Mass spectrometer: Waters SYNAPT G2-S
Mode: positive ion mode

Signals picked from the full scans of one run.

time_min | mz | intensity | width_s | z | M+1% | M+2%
5.85 | 1036.739 | 9.3e4 | 5 | - | - | -
5.85 | 1036.795 | 8.9e4 | 5 | - | - | -
5.85 | 1036.684 | 8.9e4 | 5 | - | - | -
5.85 | 1166.143 | 8.8e4 | 4 | - | - | -
5.85 | 1097.547 | 7.8e4 | 5 | - | - | -
5.85 | 1097.901 | 7.7e4 | 5 | 1 | 10 | 14
5.85 | 1166.080 | 7.6e4 | 4 | - | - | -
5.85 | 1097.960 | 7.2e4 | 5 | - | - | -
5.85 | 1097.489 | 6.9e4 | 5 | - | - | -
5.85 | 982.227 | 6.4e4 | 5 | - | - | -
5.85 | 1036.628 | 6.2e4 | 5 | 3 | 116 | -
5.85 | 982.280 | 6.2e4 | 5 | - | - | -
5.85 | 982.332 | 6.0e4 | 5 | - | - | -
5.85 | 1166.017 | 6.0e4 | 4 | 2 | 109 | -
5.85 | 1037.018 | 5.5e4 | 5 | - | - | -
5.85 | 1036.573 | 5.3e4 | 5 | 3 | 139 | -
5.85 | 1098.019 | 5.3e4 | 5 | - | - | -
5.85 | 1166.581 | 4.9e4 | 4 | - | - | -
5.85 | 982.385 | 4.6e4 | 5 | - | - | -
5.85 | 982.174 | 4.5e4 | 5 | - | - | -
5.85 | 982.122 | 4.4e4 | 5 | - | - | -
5.85 | 1165.956 | 4.2e4 | 4 | 2 | 186 | -
5.85 | 982.438 | 4.1e4 | 5 | - | - | -
5.85 | 1097.430 | 4.1e4 | 5 | - | - | -
5.85 | 1036.517 | 4.0e4 | 5 | 3 | 216 | -
5.85 | 1037.073 | 3.8e4 | 5 | - | - | -
5.85 | 982.489 | 3.6e4 | 5 | - | - | -
5.85 | 982.068 | 3.5e4 | 4 | - | - | -
5.85 | 1098.077 | 3.3e4 | 4 | - | - | -
5.85 | 1037.128 | 3.3e4 | 5 | - | - | -
5.85 | 933.217 | 3.2e4 | 4 | - | - | -
5.85 | 933.116 | 3.0e4 | 4 | - | - | -
5.85 | 933.166 | 3.0e4 | 5 | - | - | -
5.85 | 982.545 | 2.9e4 | 4 | - | - | -
5.85 | 1098.137 | 2.7e4 | 5 | - | - | -
5.85 | 1097.370 | 2.6e4 | 4 | - | - | -
5.85 | 933.315 | 2.6e4 | 4 | - | - | -
5.85 | 1166.707 | 2.6e4 | 4 | - | - | -
5.85 | 1165.894 | 2.5e4 | 5 | - | - | -
5.85 | 982.015 | 2.5e4 | 4 | - | - | -
5.85 | 933.365 | 2.2e4 | 5 | - | - | -
5.85 | 982.595 | 2.0e4 | 5 | - | - | -
5.85 | 1098.194 | 1.9e4 | 4 | - | - | -
5.85 | 933.066 | 1.9e4 | 5 | - | - | -
5.85 | 981.962 | 1.8e4 | 5 | - | - | -
5.85 | 1166.769 | 1.6e4 | 6 | - | - | -
5.85 | 1036.404 | 1.5e4 | 5 | - | - | -
5.85 | 982.649 | 1.5e4 | 4 | - | - | -
5.85 | 933.014 | 1.4e4 | 4 | - | - | -
5.85 | 932.965 | 1.3e4 | 6 | 2 | 104 | -
5.85 | 1166.831 | 1.1e4 | 9 | - | - | -
5.85 | 1038.908 | 1.1e4 | 8 | - | - | -
5.85 | 1168.454 | 8.6e3 | 5 | - | - | -
5.87 | 1100.017 | 1.4e4 | 7 | - | - | -
5.87 | 1168.516 | 1.1e4 | 5 | - | - | -
5.87 | 984.437 | 1.0e4 | 7 | - | - | -
5.87 | 984.278 | 9.9e3 | 6 | - | - | -
5.87 | 1037.355 | 9.9e3 | 9 | - | - | -
5.87 | 982.754 | 9.2e3 | 10 | - | - | -
5.87 | 1097.252 | 8.1e3 | 5 | - | - | -
5.88 | 1101.429 | 1.3e5 | 7 | - | - | -
5.88 | 1101.370 | 1.2e5 | 7 | - | - | -
5.88 | 1101.488 | 1.2e5 | 8 | - | - | -
5.88 | 1170.205 | 1.1e5 | 7 | - | - | -
5.88 | 1040.295 | 1.1e5 | 7 | - | - | -
5.88 | 1170.268 | 1.1e5 | 8 | - | - | -
5.88 | 1101.547 | 1.1e5 | 8 | - | - | -
5.88 | 1170.143 | 1.1e5 | 8 | - | - | -
5.88 | 1101.606 | 1.0e5 | 8 | - | - | -
5.88 | 1040.239 | 1.0e5 | 7 | - | - | -
5.88 | 1101.312 | 9.9e4 | 7 | - | - | -
5.88 | 1170.081 | 9.8e4 | 7 | 1 | 9 | -
5.88 | 1170.331 | 9.5e4 | 9 | - | - | -
5.88 | 1040.184 | 9.3e4 | 7 | - | - | -
5.88 | 1101.253 | 8.2e4 | 7 | - | - | -
5.88 | 1040.128 | 7.9e4 | 7 | 3 | 111 | -
5.88 | 985.648 | 7.7e4 | 7 | - | - | -
5.88 | 985.595 | 7.7e4 | 7 | - | - | -
5.88 | 985.543 | 7.3e4 | 7 | - | - | -
5.88 | 985.489 | 6.7e4 | 7 | - | - | -
5.88 | 985.700 | 6.6e4 | 7 | - | - | -
5.88 | 1101.194 | 6.6e4 | 7 | - | - | -
5.88 | 985.753 | 6.2e4 | 8 | - | - | -
5.88 | 985.437 | 5.5e4 | 7 | - | - | -
5.88 | 1101.135 | 4.9e4 | 7 | - | - | -
5.88 | 936.415 | 4.6e4 | 7 | - | - | -
5.88 | 985.385 | 4.3e4 | 7 | - | - | -
5.88 | 936.316 | 4.1e4 | 7 | - | - | -
5.88 | 936.465 | 4.1e4 | 8 | - | - | -
5.88 | 936.366 | 4.0e4 | 7 | - | - | -
5.88 | 936.265 | 3.7e4 | 7 | - | - | -
5.88 | 936.516 | 3.6e4 | 8 | - | - | -
5.88 | 1101.076 | 3.4e4 | 8 | - | - | -
5.88 | 984.699 | 3.4e4 | 7 | - | - | -
5.88 | 985.331 | 2.9e4 | 7 | - | - | -
5.88 | 936.565 | 2.8e4 | 8 | - | - | -
5.88 | 936.215 | 2.7e4 | 8 | - | - | -
5.88 | 984.647 | 2.3e4 | 8 | - | - | -
5.88 | 985.279 | 2.1e4 | 8 | - | - | -
5.88 | 1100.193 | 2.1e4 | 8 | - | - | -
5.88 | 984.593 | 1.8e4 | 8 | - | - | -
5.88 | 985.224 | 1.6e4 | 6 | - | - | -
5.88 | 935.514 | 1.6e4 | 8 | 2 | 57 | -
5.88 | 935.565 | 1.5e4 | 9 | 2 | 66 | -
5.88 | 891.920 | 1.5e4 | 8 | - | - | -
5.88 | 891.825 | 1.4e4 | 8 | - | - | -
5.88 | 984.489 | 1.4e4 | 7 | - | - | -
5.88 | 891.683 | 1.4e4 | 6 | 3 | 82 | -
5.88 | 984.539 | 1.3e4 | 8 | - | - | -
5.88 | 891.968 | 1.3e4 | 11 | - | - | -
5.88 | 1100.075 | 1.2e4 | 7 | - | - | -
5.88 | 1039.073 | 1.2e4 | 8 | - | - | -
5.88 | 935.364 | 1.0e4 | 8 | 2 | 81 | -
5.88 | 984.334 | 9.7e3 | 7 | - | - | -
5.88 | 1038.628 | 9.6e3 | 7 | 3 | 99 | -
5.88 | 892.063 | 8.8e3 | 7 | - | - | -
5.88 | 1107.253 | 8.5e3 | 8 | - | - | -
5.88 | 1038.796 | 8.4e3 | 8 | 3 | 167 | -
5.88 | 935.412 | 8.1e3 | 7 | 2 | 77 | -
5.90 | 1101.665 | 7.6e4 | 9 | - | - | -
5.90 | 1100.603 | 6.3e4 | 8 | - | - | -
5.90 | 1100.662 | 5.3e4 | 8 | - | - | -
5.90 | 1169.264 | 5.3e4 | 13 | - | - | -
5.90 | 1039.460 | 5.2e4 | 8 | - | - | -
5.90 | 1039.516 | 4.9e4 | 8 | 2 | 90 | -
5.90 | 1169.204 | 4.8e4 | 11 | - | - | -
5.90 | 1100.722 | 4.8e4 | 8 | - | - | -
5.90 | 1100.780 | 4.7e4 | 9 | - | - | -
5.90 | 1100.428 | 4.6e4 | 9 | - | - | -
5.90 | 1169.141 | 4.3e4 | 8 | - | - | -
5.90 | 1039.349 | 4.0e4 | 8 | 3 | 95 | -
5.90 | 1100.368 | 3.9e4 | 11 | - | - | -
5.90 | 985.859 | 3.8e4 | 8 | - | - | -
5.90 | 1100.839 | 3.8e4 | 7 | - | - | -
5.90 | 1169.016 | 3.7e4 | 21 | 2 | 96 | -
5.90 | 1169.078 | 3.6e4 | 8 | - | - | -
5.90 | 984.856 | 3.4e4 | 8 | - | - | -
5.90 | 1039.293 | 3.3e4 | 9 | 3 | 133 | -
5.90 | 984.751 | 3.2e4 | 8 | - | - | -
5.90 | 1100.310 | 3.2e4 | 9 | - | - | -
5.90 | 1169.829 | 3.1e4 | 9 | 1 | 79 | -
5.90 | 984.909 | 3.0e4 | 8 | - | - | -
5.90 | 1039.737 | 2.9e4 | 8 | 3 | 213 | -
5.90 | 984.962 | 2.8e4 | 8 | - | - | -
5.90 | 1101.017 | 2.7e4 | 7 | 1 | 90 | -
5.90 | 1039.237 | 2.6e4 | 9 | 3 | 176 | -
5.90 | 1039.794 | 2.5e4 | 8 | - | - | -
5.90 | 985.014 | 2.4e4 | 8 | - | - | -
5.90 | 1039.848 | 2.4e4 | 7 | 1 | 94 | -
5.90 | 1169.641 | 2.3e4 | 15 | - | - | -
5.90 | 1169.767 | 2.3e4 | 8 | - | - | -
5.90 | 1168.954 | 2.0e4 | 9 | - | - | -
5.90 | 935.665 | 1.7e4 | 8 | 2 | 133 | -
5.90 | 985.171 | 1.7e4 | 5 | 1 | 62 | -
5.90 | 1168.892 | 1.5e4 | 9 | - | - | -
5.90 | 935.713 | 1.4e4 | 8 | - | - | -
5.90 | 935.813 | 1.3e4 | 7 | 1 | 62 | -
5.90 | 935.463 | 1.3e4 | 7 | - | - | -
5.90 | 1100.134 | 1.2e4 | 8 | - | - | -
5.90 | 1099.780 | 8.9e3 | 9 | - | - | -
5.92 | 1040.517 | 7.4e4 | 12 | - | - | -
5.92 | 1101.724 | 6.7e4 | 9 | - | - | -
5.92 | 1040.573 | 6.2e4 | 8 | - | - | -
5.92 | 1101.780 | 6.0e4 | 12 | - | - | -
5.92 | 1170.580 | 6.0e4 | 15 | - | - | -
5.92 | 1100.545 | 6.0e4 | 8 | - | - | -
5.92 | 1169.328 | 5.3e4 | 9 | - | - | -
5.92 | 1101.841 | 5.2e4 | 9 | - | - | -
5.92 | 1100.487 | 5.0e4 | 8 | - | - | -
5.92 | 1169.391 | 4.9e4 | 8 | 2 | 86 | -
5.92 | 1039.404 | 4.8e4 | 8 | - | - | -
5.92 | 1169.453 | 4.6e4 | 8 | 2 | 120 | -
5.92 | 985.805 | 4.5e4 | 8 | - | - | -
5.92 | 985.910 | 3.7e4 | 9 | - | - | -
5.92 | 1170.706 | 3.6e4 | 12 | - | - | -
5.92 | 984.804 | 3.2e4 | 8 | - | - | -
5.92 | 1169.704 | 2.4e4 | 8 | - | - | -
5.92 | 1100.957 | 2.3e4 | 8 | - | - | -
5.92 | 935.614 | 1.6e4 | 8 | 2 | 106 | -
5.92 | 935.766 | 1.3e4 | 8 | 1 | 88 | -
5.92 | 1040.962 | 9.6e3 | 7 | - | - | -
5.92 | 1099.660 | 9.4e3 | 10 | - | - | -
5.95 | 1101.900 | 4.2e4 | 11 | - | - | -
5.95 | 1040.739 | 3.5e4 | 8 | - | - | -
5.95 | 1170.768 | 3.4e4 | 13 | - | - | -
5.95 | 1101.959 | 3.2e4 | 8 | - | - | -
5.95 | 1040.793 | 3.1e4 | 13 | - | - | -
5.95 | 985.068 | 2.3e4 | 7 | 1 | 73 | -
5.95 | 936.666 | 2.1e4 | 8 | - | - | -
5.95 | 1102.079 | 2.1e4 | 9 | - | - | -
5.95 | 1102.134 | 1.6e4 | 17 | - | - | -
5.95 | 936.716 | 1.5e4 | 9 | - | - | -
5.95 | 986.121 | 1.3e4 | 8 | - | - | -
5.95 | 1102.248 | 8.6e3 | 7 | - | - | -
6.02 | 1097.781 | 6.8e4 | 4 | - | - | -
6.02 | 1038.857 | 3.0e4 | 6 | - | - | -
6.03 | 1169.383 | 7.3e4 | 4 | - | - | -
6.03 | 1050.687 | 5.4e4 | 10 | - | - | -
6.03 | 1036.905 | 4.8e4 | 10 | - | - | -
6.03 | 1166.580 | 4.4e4 | 7 | - | - | -
6.03 | 1178.521 | 4.3e4 | 5 | - | - | -
6.03 | 1100.251 | 4.0e4 | 6 | - | - | -
6.03 | 1102.194 | 2.9e4 | 7 | - | - | -
6.03 | 1039.142 | 2.4e4 | 9 | - | - | -
6.03 | 1180.404 | 2.2e4 | 6 | - | - | -
6.03 | 1171.821 | 2.1e4 | 7 | - | - | -
6.03 | 1046.568 | 2.0e4 | 5 | - | - | -
6.03 | 1171.953 | 1.9e4 | 4 | - | - | -
6.05 | 1112.378 | 8.2e4 | 6 | - | - | -
6.05 | 1181.886 | 4.9e4 | 12 | - | - | -
6.05 | 1050.406 | 4.5e4 | 6 | - | - | -
6.05 | 1050.631 | 1.7e4 | 12 | - | - | -
6.05 | 1111.072 | 1.4e4 | 9 | - | - | -
6.05 | 1099.898 | 1.2e4 | 6 | - | - | -
6.07 | 1182.084 | 3.3e4 | 13 | - | - | -
6.07 | 1050.798 | 2.8e4 | 8 | - | - | -
6.07 | 1100.188 | 2.7e4 | 7 | - | - | -
6.07 | 1050.847 | 2.7e4 | 8 | - | - | -
6.07 | 1050.733 | 2.5e4 | 10 | - | - | -
6.07 | 1099.367 | 1.6e4 | 8 | - | - | -
6.08 | 1101.482 | 4.4e4 | 6 | - | - | -
6.08 | 995.288 | 2.6e4 | 5 | - | - | -
6.08 | 1182.023 | 2.4e4 | 11 | - | - | -
6.08 | 1099.606 | 1.8e4 | 8 | - | - | -
6.08 | 1107.717 | 1.7e4 | 8 | - | - | -
6.10 | 1111.957 | 2.6e4 | 10 | - | - | -
6.10 | 995.342 | 1.3e4 | 5 | - | - | -
6.12 | 1181.962 | 6.5e4 | 5 | - | - | -
6.12 | 1170.012 | 5.5e4 | 9 | - | - | -
6.12 | 1097.417 | 1.6e4 | 4 | 3 | 120 | -
6.14 | 1101.248 | 4.8e4 | 7 | - | - | -
6.14 | 1112.210 | 4.4e4 | 9 | - | - | -
6.15 | 1112.605 | 3.0e4 | 6 | - | - | -
6.15 | 1039.385 | 2.1e4 | 11 | - | - | -
6.15 | 1040.734 | 2.1e4 | 9 | - | - | -
6.15 | 1112.074 | 1.8e4 | 5 | - | - | -
6.15 | 1100.357 | 1.7e4 | 12 | - | - | -
6.17 | 1169.565 | 2.4e4 | 7 | - | - | -
6.19 | 1100.528 | 3.2e4 | 6 | - | - | -
6.19 | 1166.598 | 1.4e4 | 8 | - | - | -
6.19 | 936.509 | 1.1e4 | 4 | - | - | -
6.22 | 1040.125 | 1.7e4 | 5 | - | - | -
6.22 | 1040.236 | 1.2e4 | 5 | - | - | -
6.23 | 1101.305 | 2.4e4 | 7 | - | - | -
6.23 | 1170.569 | 2.0e4 | 3 | - | - | -
6.23 | 1169.828 | 1.5e4 | 10 | - | - | -
6.23 | 1169.264 | 9.0e3 | 5 | - | - | -
6.23 | 1170.324 | 8.8e3 | 4 | - | - | -
6.25 | 1181.708 | 2.0e4 | 4 | - | - | -
6.25 | 982.383 | 1.7e4 | 4 | - | - | -
6.25 | 1170.505 | 1.3e4 | 4 | - | - | -
6.25 | 1169.512 | 8.4e3 | 6 | - | - | -
6.27 | 218.154 | 3.6e4 | 3 | - | - | -
6.28 | 1101.482 | 2.8e4 | 3 | - | - | -
6.28 | 1112.134 | 2.0e4 | 7 | - | - | -
6.28 | 1101.604 | 1.7e4 | 4 | - | - | -
6.28 | 1101.901 | 1.5e4 | 6 | - | - | -
6.28 | 1101.189 | 1.5e4 | 6 | - | - | -
6.28 | 1100.487 | 1.3e4 | 6 | - | - | -
6.28 | 1097.427 | 1.3e4 | 7 | - | - | -
6.28 | 1101.773 | 1.3e4 | 4 | - | - | -
6.28 | 1100.416 | 1.0e4 | 6 | - | - | -
6.32 | 1169.328 | 1.7e4 | 5 | - | - | -
6.32 | 1170.145 | 1.6e4 | 4 | - | - | -
6.34 | 1039.393 | 2.4e4 | 5 | - | - | -
6.34 | 1112.306 | 2.1e4 | 4 | - | - | -
6.34 | 1039.448 | 1.6e4 | 5 | - | - | -
6.34 | 1039.186 | 8.7e3 | 9 | - | - | -
6.34 | 1182.020 | 8.2e3 | 7 | - | - | -
6.34 | 1036.845 | 8.1e3 | 5 | - | - | -
6.35 | 1101.243 | 3.8e4 | 3 | - | - | -
6.35 | 1101.305 | 1.9e4 | 4 | - | - | -
6.35 | 1097.596 | 1.0e4 | 10 | - | - | -
6.37 | 985.851 | 1.2e4 | 7 | - | - | -
6.37 | 985.327 | 9.5e3 | 8 | - | - | -
6.37 | 985.698 | 9.4e3 | 4 | - | - | -
6.39 | 1112.386 | 1.4e4 | 10 | - | - | -
6.39 | 1170.447 | 1.3e4 | 12 | - | - | -
6.39 | 1169.137 | 1.1e4 | 9 | - | - | -
6.40 | 237.149 | 9.3e3 | 5 | 1 | 16 | -
6.42 | 1036.565 | 8.4e3 | 6 | - | - | -
6.46 | 1181.769 | 1.5e4 | 6 | - | - | -
6.46 | 1166.326 | 8.0e3 | 5 | - | - | -
6.48 | 1101.530 | 2.0e4 | 5 | - | - | -
6.48 | 1101.370 | 1.8e4 | 5 | - | - | -
6.48 | 1100.556 | 1.3e4 | 8 | - | - | -
6.48 | 1040.509 | 1.2e4 | 7 | - | - | -
6.48 | 1040.453 | 8.4e3 | 7 | - | - | -
6.48 | 1100.711 | 8.2e3 | 5 | - | - | -
6.54 | 1101.184 | 1.4e4 | 4 | - | - | -
6.54 | 1112.135 | 1.0e4 | 4 | - | - | -
6.54 | 1101.126 | 9.4e3 | 4 | - | - | -
6.54 | 1112.307 | 8.9e3 | 5 | - | - | -
6.71 | 553.294 | 1.4e4 | 5 | - | - | -
6.72 | 1181.573 | 1.2e4 | 5 | - | - | -
6.94 | 1169.512 | 8.6e3 | 7 | - | - | -
7.07 | 346.168 | 4.5e4 | 8 | 1 | 17 | 6
7.29 | 230.248 | 1.2e4 | 4 | 1 | 15 | -
7.41 | 453.167 | 1.6e4 | 3 | - | - | -
7.64 | 354.285 | 1.6e4 | 4 | 1 | 17 | -
7.75 | 304.300 | 3.2e4 | 4 | 1 | 20 | -
7.76 | 258.279 | 1.3e4 | 4 | 1 | 19 | -
7.84 | 520.339 | 1.5e4 | 3 | 1 | 27 | -
7.93 | 478.293 | 1.8e4 | 5 | - | - | -
7.95 | 520.339 | 2.2e5 | 5 | 1 | 24 | 3
7.95 | 542.321 | 1.6e4 | 5 | - | - | -
7.96 | 332.331 | 4.4e4 | 4 | - | - | -
8.05 | 332.331 | 1.3e5 | 5 | 1 | 22 | 2
8.11 | 365.136 | 1.3e4 | 6 | 1 | 23 | 4
8.16 | 332.331 | 5.6e5 | 4 | 1 | 22 | 2
8.16 | 421.232 | 1.8e4 | 3 | - | - | -
8.16 | 399.250 | 1.7e4 | 3 | 1 | 20 | -
8.18 | 402.358 | 2.9e4 | 4 | 1 | 23 | -
8.18 | 489.209 | 1.1e4 | 3 | 1 | 29 | -
8.18 | 505.182 | 9.3e3 | 3 | 1 | 19 | -
8.18 | 688.483 | 8.7e3 | 7 | 1 | 37 | 7
8.20 | 496.339 | 1.7e5 | 3 | 1 | 22 | -
8.20 | 335.125 | 2.0e4 | 4 | - | - | -
8.20 | 600.431 | 1.3e4 | 9 | 1 | 31 | 8
8.20 | 644.457 | 1.1e4 | 10 | 1 | 37 | 7
8.22 | 517.334 | 1.2e4 | 4 | 1 | 30 | -
8.22 | 556.405 | 9.9e3 | 10 | 1 | 32 | 5
8.25 | 284.331 | 5.8e4 | 4 | 1 | 19 | -
8.32 | 522.355 | 3.4e4 | 5 | 1 | 25 | -
8.34 | 326.378 | 3.0e4 | 4 | 1 | 23 | -
8.36 | 482.360 | 2.2e4 | 5 | - | - | -
8.43 | 360.362 | 2.4e4 | 4 | 1 | 26 | -
8.54 | 360.362 | 1.0e5 | 3 | 1 | 23 | 3
8.59 | 430.389 | 2.1e4 | 5 | 1 | 23 | -
8.65 | 312.362 | 8.1e3 | 3 | 1 | 20 | -
8.75 | 556.442 | 1.5e4 | 4 | 1 | 28 | -
8.77 | 524.370 | 1.9e4 | 4 | 1 | 28 | -
8.77 | 512.415 | 1.8e4 | 4 | 1 | 27 | -
8.77 | 468.389 | 1.3e4 | 3 | 1 | 24 | -
8.79 | 363.310 | 1.8e4 | 4 | 1 | 19 | -
8.79 | 407.336 | 1.5e4 | 4 | - | - | -
8.86 | 269.099 | 1.6e4 | 5 | - | - | -
8.90 | 388.394 | 8.4e3 | 5 | - | - | -
8.94 | 311.256 | 8.1e3 | 7 | - | - | -
9.06 | 482.404 | 8.9e3 | 4 | 1 | 31 | -
9.06 | 377.325 | 8.8e3 | 3 | 1 | 18 | -
9.06 | 421.352 | 8.1e3 | 3 | - | - | -
9.13 | 792.589 | 8.2e3 | 13 | 1 | 43 | 11
9.29 | 584.472 | 8.6e3 | 4 | - | - | -
9.31 | 726.536 | 1.0e4 | 7 | 1 | 42 | 11
9.33 | 391.341 | 1.1e4 | 4 | - | - | -
9.33 | 682.509 | 1.1e4 | 8 | 1 | 37 | 14
9.95 | 429.240 | 2.7e4 | 4 | 1 | 25 | 8
9.98 | 413.266 | 2.3e4 | 5 | 1 | 24 | -
9.98 | 393.297 | 2.1e4 | 4 | - | - | -
9.98 | 409.271 | 9.9e3 | 4 | - | - | -
10.49 | 457.271 | 1.0e4 | 16 | 1 | 29 | 13
10.51 | 441.297 | 1.1e4 | 16 | 1 | 27 | 7
10.67 | 826.624 | 9.9e3 | 11 | 1 | 53 | 14
10.69 | 509.323 | 4.9e4 | 5 | 1 | 26 | 10
10.69 | 493.349 | 2.1e4 | 5 | 1 | 27 | 7
10.69 | 488.394 | 8.4e3 | 5 | 1 | 30 | -
10.70 | 327.253 | 1.3e4 | 4 | 1 | 19 | -
10.74 | 782.598 | 1.2e4 | 10 | 1 | 44 | 14
10.78 | 738.571 | 1.1e4 | 9 | 1 | 42 | 11
10.90 | 550.628 | 6.5e4 | 11 | 1 | 38 | 7
11.37 | 663.453 | 1.2e4 | 9 | 1 | 46 | 14
11.37 | 685.435 | 9.6e3 | 9 | 1 | 44 | 13
11.61 | 537.354 | 8.4e4 | 6 | 1 | 27 | 10
11.61 | 521.380 | 3.5e4 | 6 | 1 | 30 | 6
11.61 | 516.425 | 2.2e4 | 6 | 1 | 33 | 8
11.61 | 355.284 | 1.4e4 | 6 | 1 | 24 | -
11.62 | 1019.772 | 8.5e3 | 4 | 1 | 66 | -
12.80 | 522.597 | 1.3e4 | 8 | 1 | 43 | 8
12.93 | 544.457 | 2.7e4 | 7 | 1 | 32 | 7
12.93 | 355.285 | 1.4e4 | 7 | 1 | 21 | -
12.95 | 565.387 | 6.9e4 | 6 | 1 | 31 | 12
12.95 | 549.413 | 3.2e4 | 7 | 1 | 32 | 6
13.10 | 214.918 | 3.2e4 | 3 | - | - | -
13.10 | 139.988 | 9.7e3 | 3 | - | - | -
13.12 | 230.890 | 9.5e3 | 5 | - | - | -
13.17 | 1097.846 | 4.0e4 | 6 | - | - | -
13.17 | 1169.272 | 3.7e4 | 5 | 1 | 87 | -
13.17 | 1166.132 | 3.3e4 | 7 | - | - | -
13.17 | 1101.430 | 2.6e4 | 6 | - | - | -
13.17 | 1170.452 | 2.4e4 | 5 | - | - | -
13.17 | 1170.581 | 2.4e4 | 6 | - | - | -
13.17 | 1112.091 | 2.2e4 | 6 | - | - | -
13.17 | 1050.508 | 2.1e4 | 7 | - | - | -
13.17 | 1170.512 | 1.9e4 | 6 | - | - | -
13.17 | 1166.270 | 1.7e4 | 6 | - | - | -
13.17 | 1181.708 | 1.6e4 | 5 | - | - | -
13.17 | 1100.301 | 1.6e4 | 6 | 1 | 61 | -
13.17 | 1170.325 | 1.5e4 | 6 | - | - | -
13.17 | 1097.495 | 1.5e4 | 5 | - | - | -
13.17 | 1169.572 | 1.3e4 | 7 | - | - | -
13.17 | 1101.363 | 1.2e4 | 6 | - | - | -
13.17 | 1050.348 | 1.1e4 | 4 | - | - | -
13.17 | 1169.205 | 1.0e4 | 6 | 1 | 56 | -
13.17 | 1040.238 | 1.0e4 | 4 | - | - | -
13.17 | 1166.385 | 1.0e4 | 5 | - | - | -
13.17 | 1039.512 | 8.4e3 | 6 | 1 | 102 | -
13.17 | 1036.791 | 8.2e3 | 6 | - | - | -
13.17 | 1040.127 | 8.2e3 | 6 | 2 | 69 | -
13.17 | 1181.898 | 8.2e3 | 5 | - | - | -
